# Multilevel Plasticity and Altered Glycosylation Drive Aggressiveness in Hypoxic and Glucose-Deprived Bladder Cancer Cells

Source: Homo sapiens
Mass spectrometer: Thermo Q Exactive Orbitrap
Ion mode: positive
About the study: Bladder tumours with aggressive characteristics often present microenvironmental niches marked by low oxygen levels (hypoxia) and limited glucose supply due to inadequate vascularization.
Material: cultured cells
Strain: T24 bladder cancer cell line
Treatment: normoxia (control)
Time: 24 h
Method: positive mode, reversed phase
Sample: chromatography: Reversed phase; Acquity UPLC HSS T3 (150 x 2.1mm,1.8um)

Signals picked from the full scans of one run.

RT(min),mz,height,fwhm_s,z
15.55,462.810,1.2e5,5,-
15.55,483.804,1.1e5,5,-
15.55,300.201,1.0e5,16,-
15.55,127.073,9.0e4,8,-
15.55,127.954,8.2e4,8,-
15.55,186.044,8.0e4,8,-
15.55,71.953,6.1e4,9,-
15.55,295.931,5.2e4,5,-
15.57,110.023,2.7e5,14,-
15.57,158.986,2.4e5,11,-
15.57,243.921,1.9e5,11,-
15.57,326.884,1.7e5,6,-
15.57,233.915,1.7e5,5,-
15.57,311.909,1.4e5,6,-
15.57,332.852,1.4e5,8,-
15.57,285.858,1.2e5,6,-
15.57,116.972,1.0e5,10,-
15.57,143.959,9.1e4,9,-
15.57,111.541,8.9e4,6,-
15.57,155.054,8.8e4,8,-
15.57,514.484,6.1e4,29,-
15.57,143.011,6.0e4,9,-
15.59,317.115,3.3e5,11,-
15.59,117.960,2.6e5,20,-
15.59,185.115,2.1e5,13,-
15.59,129.052,2.1e5,10,-
15.59,171.985,1.9e5,6,-
15.59,92.523,1.5e5,40,-
15.59,121.040,1.3e5,10,-
15.59,120.528,1.3e5,15,-
15.59,209.946,1.1e5,6,-
15.59,284.948,1.0e5,5,-
15.59,139.050,1.0e5,6,-
15.59,258.897,1.0e5,20,-
15.59,302.920,9.1e4,5,-
15.59,139.020,6.8e4,5,-
15.61,157.083,3.3e5,9,-
15.61,114.017,3.0e5,6,-
15.61,99.513,2.8e5,19,-
15.61,95.044,2.7e5,20,-
